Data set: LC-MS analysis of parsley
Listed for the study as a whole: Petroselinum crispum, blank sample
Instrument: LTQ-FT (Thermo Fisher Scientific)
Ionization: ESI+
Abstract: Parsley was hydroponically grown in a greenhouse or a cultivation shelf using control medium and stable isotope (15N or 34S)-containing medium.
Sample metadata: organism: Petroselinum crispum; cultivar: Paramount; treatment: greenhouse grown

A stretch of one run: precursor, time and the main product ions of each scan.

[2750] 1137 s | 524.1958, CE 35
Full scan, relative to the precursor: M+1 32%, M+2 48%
165.173 5
182.124 100
183.065 26
184.158 17
321.069 5
343.943 6
345.135 5
348.979 6
350.039 8
363.909 12
391.748 4
396.996 26
427.963 4
462.921 5

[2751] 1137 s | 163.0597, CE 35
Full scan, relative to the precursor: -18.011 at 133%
73.030 3
88.902 17
90.996 6
101.087 3
103.048 14
106.943 86
115.045 5
116.953 39
119.987 4
121.002 24
127.017 9
131.081 5
134.958 38
145.016 100

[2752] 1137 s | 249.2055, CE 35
100.933 7
115.060 28
116.933 17
132.964 3
158.917 3
173.120 100
175.104 9
188.930 3
191.039 4
193.126 4
203.004 10
221.062 4
230.995 41
232.063 8

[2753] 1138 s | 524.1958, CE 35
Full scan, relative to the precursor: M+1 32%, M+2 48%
164.960 19
165.991 8
182.140 100
183.098 54
302.833 3
349.091 22
356.286 3
391.028 3
395.412 4
396.187 4
403.074 2
427.134 3
445.149 4
460.544 3

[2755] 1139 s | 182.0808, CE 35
136.003 24
164.951 100

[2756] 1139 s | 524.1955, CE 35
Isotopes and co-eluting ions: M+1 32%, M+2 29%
165.148 6
166.040 8
182.109 100
183.081 60
244.273 7
345.253 7
346.355 6
348.836 9
350.040 14
362.180 14
363.874 13
396.928 42
428.069 12
508.351 13

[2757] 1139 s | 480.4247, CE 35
146.947 3
164.980 17
182.013 100
183.119 2
298.942 2
318.100 4
341.202 3
350.227 3
351.018 10
419.841 3
421.269 2
462.048 4

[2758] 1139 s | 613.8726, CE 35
411.751 84
419.928 26
437.414 100
451.095 32
467.278 24
484.178 24
538.084 28
557.187 59
567.063 24
568.969 57
597.540 31

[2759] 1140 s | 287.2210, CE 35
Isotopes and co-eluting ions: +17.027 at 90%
125.059 52
175.038 24
177.138 13
190.909 11
199.086 45
202.938 74
223.080 9
225.008 35
234.033 9
240.982 26
246.122 24
259.100 26
268.996 100
278.150 15

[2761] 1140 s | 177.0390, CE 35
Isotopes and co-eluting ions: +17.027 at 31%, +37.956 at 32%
94.970 5
128.929 7
140.897 100

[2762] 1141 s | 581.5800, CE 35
321.869 21
354.966 18
371.397 45
389.215 20
397.967 28
404.987 52
406.356 32
406.997 100
434.145 24
450.967 31
453.136 20
483.095 18
536.211 20
565.354 25

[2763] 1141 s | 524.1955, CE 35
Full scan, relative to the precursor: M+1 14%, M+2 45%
165.006 19
182.025 100
183.071 40
184.106 12
244.092 6
291.290 5
318.212 5
349.051 16
364.813 5
392.163 7
396.048 23
397.122 26
428.057 4
465.923 5

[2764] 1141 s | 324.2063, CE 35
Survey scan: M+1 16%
212.076 4
268.161 100

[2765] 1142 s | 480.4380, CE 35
165.024 31
182.074 100
300.083 3
303.873 2
344.055 4
350.310 3
351.103 10
436.205 3
462.016 4
463.215 2

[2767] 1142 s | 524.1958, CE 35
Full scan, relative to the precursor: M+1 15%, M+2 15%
164.925 15
181.997 100
361.747 2

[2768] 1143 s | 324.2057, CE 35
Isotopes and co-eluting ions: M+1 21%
212.136 3
268.151 100

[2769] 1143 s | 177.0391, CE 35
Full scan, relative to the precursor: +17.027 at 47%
94.964 5
128.930 7
140.920 100
158.960 4

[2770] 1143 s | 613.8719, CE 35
202.049 16
315.097 12
337.134 14
371.905 16
432.005 28
433.814 13
484.292 100
485.536 14
515.098 16
552.987 12
567.879 45
568.688 12

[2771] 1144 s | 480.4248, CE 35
164.982 18
182.042 100
300.166 2
304.154 3
351.059 15
382.144 3

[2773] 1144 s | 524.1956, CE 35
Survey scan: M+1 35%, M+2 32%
165.007 13
182.093 100

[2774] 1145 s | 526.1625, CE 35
164.996 17
167.076 5
177.068 5
181.952 100
182.997 32
184.154 24
232.951 6
333.999 6
348.816 4
351.962 8
364.218 7
396.978 34
406.315 10
428.253 6

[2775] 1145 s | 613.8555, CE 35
350.778 39
355.410 63
359.090 46
467.201 80
480.217 60
483.851 41
516.269 42
597.473 100

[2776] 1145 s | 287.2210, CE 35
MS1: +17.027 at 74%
124.026 14
124.948 73
174.934 35
177.084 17
197.979 15
199.139 42
203.056 100
225.025 56
240.958 18
246.135 26
259.204 29
268.919 53
270.048 15
278.010 24

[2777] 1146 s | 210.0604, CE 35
174.965 4
192.898 100

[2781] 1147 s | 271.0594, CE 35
119.076 5
120.920 3
145.034 8
152.976 40
153.970 3
203.101 20
225.034 9
228.990 11
230.072 22
240.868 5
243.094 4
252.228 7
253.048 13
271.058 100

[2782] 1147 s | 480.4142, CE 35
147.039 3
164.891 18
181.999 100
303.986 4
350.159 3
351.080 5
421.046 3
434.055 2
462.003 3

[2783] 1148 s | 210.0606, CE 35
174.988 5
192.833 100

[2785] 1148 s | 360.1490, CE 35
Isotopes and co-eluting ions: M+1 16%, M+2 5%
179.992 4
197.897 8
243.908 5
258.846 7
274.340 3
288.891 15
296.321 3
300.038 13
306.814 11
313.754 3
323.654 9
324.866 100
342.168 23
342.947 68

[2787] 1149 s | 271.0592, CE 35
120.946 8
144.905 10
153.025 100
202.956 74
211.038 8
215.043 7
225.069 17
229.045 27
229.947 77
233.843 7
241.026 8
242.869 6
252.071 16
253.170 58

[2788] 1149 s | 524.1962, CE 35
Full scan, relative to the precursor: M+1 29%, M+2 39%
165.030 10
166.975 5
182.010 100
182.988 21
184.011 15
307.013 4
350.028 16
362.985 4
392.242 4
397.013 44
401.209 5
428.011 21
450.997 7
465.843 5

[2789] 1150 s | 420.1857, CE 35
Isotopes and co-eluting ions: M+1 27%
136.069 5
147.100 3
164.953 16
182.026 100
402.039 3

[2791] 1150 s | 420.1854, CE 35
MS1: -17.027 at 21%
136.006 5
165.019 17
182.000 100

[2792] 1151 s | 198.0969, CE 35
68.986 41
80.912 40
82.997 92
93.046 37
94.920 48
96.926 100
100.040 31
107.032 41
111.054 27
114.014 34
121.096 48
128.109 28
163.140 28
180.039 88

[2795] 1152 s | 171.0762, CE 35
71.945 17
80.882 6
89.016 100
106.901 4
110.984 15
113.052 7
124.954 16
127.070 8
134.948 7
138.930 53
141.038 6
142.886 9
153.018 82
153.939 10

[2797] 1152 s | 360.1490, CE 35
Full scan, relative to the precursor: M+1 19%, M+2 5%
145.037 4
179.985 13
197.920 5
257.808 4
267.849 3
269.904 5
271.724 9
276.764 10
288.897 19
300.052 16
306.874 9
311.886 3
324.790 90
342.721 100

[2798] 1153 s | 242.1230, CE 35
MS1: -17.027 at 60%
84.049 11
128.021 20
145.161 5
177.987 8
182.061 11
183.041 31
196.114 69
197.153 25
200.165 6
201.009 7
206.106 10
214.031 9
224.046 100
225.066 14

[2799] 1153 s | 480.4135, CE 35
146.956 4
164.922 25
182.109 100
304.255 3
346.410 4
351.185 9
392.011 3
462.205 3

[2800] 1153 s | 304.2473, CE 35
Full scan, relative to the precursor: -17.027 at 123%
129.900 12
175.031 3
183.174 3
200.113 3
203.146 3
208.223 3
240.816 3
244.985 7
257.901 13
260.118 4
261.890 2
262.908 14
286.113 100
287.037 45

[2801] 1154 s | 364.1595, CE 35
165.142 12
182.068 100
183.963 7
203.011 18
217.101 97
229.942 8
235.250 13
289.252 17
302.162 22
303.992 50
318.877 30
319.941 96
334.119 12
346.227 42

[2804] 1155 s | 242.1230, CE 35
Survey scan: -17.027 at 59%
83.899 13
128.104 9
144.048 5
177.136 3
183.064 26
188.986 6
196.066 45
197.046 14
200.095 6
200.992 6
205.112 5
206.881 4
223.980 100
224.899 12

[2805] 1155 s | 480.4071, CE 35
165.014 15
182.075 100

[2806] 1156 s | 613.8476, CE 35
272.181 43
345.207 15
431.110 45
433.306 33
434.480 68
465.554 30
481.695 25
484.209 100
493.135 25
508.774 33
538.988 43
568.349 26
596.357 23

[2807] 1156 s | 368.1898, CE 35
129.973 100
182.165 8
188.169 8
206.109 50
277.880 4
279.989 19
308.240 11
311.310 5
324.052 17
327.240 33
332.034 5
350.050 26
350.948 7
354.104 4

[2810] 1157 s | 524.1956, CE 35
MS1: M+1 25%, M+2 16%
164.964 10
182.033 100
182.908 18
183.935 12
244.119 4
274.177 3
305.952 6
348.821 5
349.958 11
397.069 19
428.244 12
439.186 7
478.145 3
507.705 3

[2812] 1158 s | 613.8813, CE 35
272.267 60
354.989 29
362.081 91
431.871 49
452.544 100
595.553 77

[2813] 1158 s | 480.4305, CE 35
146.928 5
164.968 20
181.998 100
351.139 3

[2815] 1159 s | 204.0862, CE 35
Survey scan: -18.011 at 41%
59.932 100
84.875 25
95.910 18
113.945 55
125.937 51
138.077 22
144.076 24
145.044 74
155.943 32
161.977 12
163.038 28
167.992 100
186.001 87
186.982 34

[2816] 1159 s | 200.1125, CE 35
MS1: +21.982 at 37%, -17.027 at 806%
122.103 12
126.119 6
136.115 9
138.100 7
139.943 7
152.122 18
154.097 23
156.113 8
158.004 8
158.936 16
164.029 13
171.989 13
182.020 100
182.949 37

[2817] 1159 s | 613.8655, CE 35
234.236 100
281.041 60
283.217 87
421.155 67
433.370 34
451.175 34
481.223 46
484.115 100
484.940 48
506.795 22
596.109 85
597.474 46

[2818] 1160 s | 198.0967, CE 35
68.922 42
80.883 53
82.959 100
93.027 38
95.000 41
96.918 90
107.020 48
111.031 31
114.135 26
120.981 52
125.024 26
127.945 23
163.056 24
180.035 78

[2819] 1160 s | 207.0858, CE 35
89.002 21
110.951 9
126.878 10
128.982 16
132.990 49
145.013 35
146.972 18
150.987 100
163.012 4
165.126 5
174.904 8
176.105 3
188.997 74
190.944 6

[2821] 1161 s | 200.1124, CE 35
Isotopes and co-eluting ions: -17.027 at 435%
99.863 9
122.018 26
136.145 15
140.064 11
146.046 7
151.958 24
154.107 25
157.998 9
158.848 8
164.019 17
170.085 7
172.020 19
182.056 100
183.043 50

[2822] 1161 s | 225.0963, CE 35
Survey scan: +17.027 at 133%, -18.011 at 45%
105.015 6
136.887 4
146.991 8
160.952 5
165.119 4
179.122 8
180.915 6
183.059 6
184.018 11
189.108 5
197.130 5
207.053 100
208.061 11
208.976 35

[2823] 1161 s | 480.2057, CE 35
135.993 2
147.027 4
165.022 16
182.086 100
351.099 4
462.091 3

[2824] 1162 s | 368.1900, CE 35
129.961 100
239.120 10
246.128 6
278.165 5
279.748 20
303.366 12
323.092 5
324.034 12
327.114 11
332.372 11
333.166 5
338.178 9
350.245 7
354.152 9

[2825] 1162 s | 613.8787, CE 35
342.216 10
362.261 19
408.354 48
437.494 25
480.124 23
484.011 100
516.542 23
595.988 14
597.342 32

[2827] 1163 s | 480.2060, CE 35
135.977 2
146.897 4
164.945 11
182.044 100

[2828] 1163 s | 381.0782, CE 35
129.923 36
201.155 83
219.051 99
252.279 13
261.196 22
274.957 34
290.992 78
309.159 12
319.131 66
320.934 16
335.387 38
337.130 34
351.185 24
363.002 100

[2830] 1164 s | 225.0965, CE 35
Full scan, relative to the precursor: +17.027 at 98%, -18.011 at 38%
104.901 11
118.908 6
120.898 5
146.962 9
161.013 6
164.941 6
179.111 7
181.109 10
183.967 9
189.132 12
197.121 6
207.006 100
208.087 12
209.026 40

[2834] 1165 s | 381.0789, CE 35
129.958 15
201.004 64
218.873 55
232.937 23
275.000 12
290.820 18
307.162 9
318.930 52
320.942 22
334.916 21
336.990 23
339.042 9
350.915 9
362.974 100

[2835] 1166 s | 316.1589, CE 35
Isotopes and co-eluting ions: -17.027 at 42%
98.889 3
130.013 5
137.044 28
154.107 13
182.075 6
203.069 4
225.984 4
269.933 13
271.069 4
272.122 5
274.999 29
283.981 3
298.159 50
298.819 100

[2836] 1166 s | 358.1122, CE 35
142.112 11
144.096 23
178.872 12
196.096 29
229.211 12
271.099 66
272.147 12
283.243 12
311.860 34
314.212 12
326.215 18
340.327 100
341.088 21
349.797 12

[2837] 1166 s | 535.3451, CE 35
264.946 5
267.178 13
281.193 52
298.296 4
355.094 2
373.144 2
405.945 4
437.070 5
518.692 11
519.376 100

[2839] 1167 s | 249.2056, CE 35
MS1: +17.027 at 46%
100.967 6
114.886 32
116.880 14
158.976 3
173.022 100
174.895 5
176.940 4
188.885 3
192.898 5
203.002 7
207.032 3
220.950 3
230.979 24
232.055 2

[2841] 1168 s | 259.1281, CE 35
129.984 100
175.066 3
178.007 3
184.909 6
199.142 4
203.090 3
205.226 3
212.998 5
215.199 2
218.006 3
223.030 2
231.082 8
241.138 19
242.085 2

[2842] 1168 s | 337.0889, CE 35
129.914 17
175.187 28
208.112 31
217.003 17
233.103 16
247.015 15
267.301 24
272.233 31
277.052 22
290.971 41
295.987 18
301.091 35
309.114 41
319.091 100

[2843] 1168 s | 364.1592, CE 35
147.122 17
182.071 62
200.935 7
217.053 100
257.856 22
274.155 13
289.950 13
291.191 8
301.925 11
303.982 34
315.938 10
319.957 56
334.030 9
346.062 39

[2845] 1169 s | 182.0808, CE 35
136.094 24
164.974 100

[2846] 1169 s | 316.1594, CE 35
129.886 6
136.890 43
182.089 15
186.066 3
253.124 5
254.137 4
270.115 11
272.094 3
274.001 5
274.999 20
288.001 4
298.114 84
298.931 100
302.137 4

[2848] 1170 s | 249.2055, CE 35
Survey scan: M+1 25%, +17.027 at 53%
114.861 36
116.904 11
173.040 100
174.952 11
176.965 4
189.059 3
192.966 2
202.993 6
204.062 3
205.029 2
206.864 3
221.055 3
231.079 29
232.179 3

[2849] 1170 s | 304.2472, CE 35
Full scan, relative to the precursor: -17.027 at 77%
130.071 14
148.005 3
199.099 4
207.140 4
223.057 6
232.234 3
241.883 2
255.081 4
258.031 12
259.061 5
262.754 13
286.164 100
286.941 50
289.325 3

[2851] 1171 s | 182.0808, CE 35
136.038 25
164.945 100

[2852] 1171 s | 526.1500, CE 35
148.064 7
165.081 27
165.911 9
181.934 100
183.037 49
184.027 11
344.899 14
346.288 13
349.318 10
352.051 17
364.047 15
381.051 12
496.182 14
506.334 8

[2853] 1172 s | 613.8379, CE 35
245.961 16
269.110 19
270.199 15
355.395 18
358.976 25
410.243 39
451.762 12
478.306 36
484.064 81
485.329 26
553.852 100
566.064 30
595.418 36
597.381 48

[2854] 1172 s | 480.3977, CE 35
136.089 2
147.072 2
165.030 13
182.074 100

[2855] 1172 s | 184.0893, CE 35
85.984 14
124.136 4
125.138 4
129.985 2
136.056 6
138.006 24
139.916 6
142.171 9
142.977 9
148.059 14
151.826 3
156.070 6
165.994 73
166.988 100

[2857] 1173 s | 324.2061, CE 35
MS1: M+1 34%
212.130 3
268.154 100

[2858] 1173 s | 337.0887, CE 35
173.032 13
175.074 28
206.962 20
208.062 10
254.298 10
276.991 20
291.119 25
301.129 52
302.307 10
307.050 9
309.097 21
310.105 12
319.217 100
327.852 9

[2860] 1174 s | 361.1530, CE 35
174.176 20
199.132 9
211.130 10
245.035 8
253.071 10
281.022 15
288.727 9
315.246 100
315.989 8
316.931 19
325.808 79
332.770 8
343.203 87
344.034 20

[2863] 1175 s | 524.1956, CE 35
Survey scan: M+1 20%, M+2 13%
164.933 14
182.067 100
344.099 2

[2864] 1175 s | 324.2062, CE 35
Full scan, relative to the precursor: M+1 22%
212.083 3
268.126 100

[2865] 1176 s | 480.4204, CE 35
147.075 2
165.062 15
181.991 100

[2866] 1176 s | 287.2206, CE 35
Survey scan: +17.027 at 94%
123.953 25
124.971 54
144.852 9
174.890 14
187.030 13
189.052 10
199.035 11
203.112 100
222.921 10
225.028 32
240.895 46
245.953 25
259.083 13
269.110 56

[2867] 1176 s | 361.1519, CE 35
127.025 9
193.169 14
271.077 21
298.777 16
301.040 11
301.960 35
308.017 11
315.362 30
317.181 17
319.817 8
325.691 63
331.152 12
342.972 100
343.993 68

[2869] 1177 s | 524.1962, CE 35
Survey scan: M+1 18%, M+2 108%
165.069 15
182.075 100
343.844 3

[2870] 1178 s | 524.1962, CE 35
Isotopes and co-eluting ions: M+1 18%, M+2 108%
165.034 16
166.905 5
182.023 100
183.171 12
184.014 11
327.332 6
337.325 6
344.946 4
350.253 6
394.954 4
397.009 25
427.967 30
495.789 10
507.995 8

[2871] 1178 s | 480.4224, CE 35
135.970 3
147.004 4
165.043 17
182.054 100

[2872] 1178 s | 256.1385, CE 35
123.897 100
130.014 10
155.137 4
168.056 6
193.916 4
195.996 6
210.195 14
212.068 19
215.012 5
221.013 4
228.059 16
238.100 47
238.951 23
246.983 4

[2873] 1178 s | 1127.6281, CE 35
783.991 100

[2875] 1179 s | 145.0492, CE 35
84.891 2
98.917 25
127.049 100

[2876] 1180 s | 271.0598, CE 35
118.911 10
145.023 7
152.951 100
163.072 7
187.060 6
203.044 61
211.054 8
225.088 31
229.053 36
230.043 31
234.998 9
243.187 10
252.149 16
253.145 34
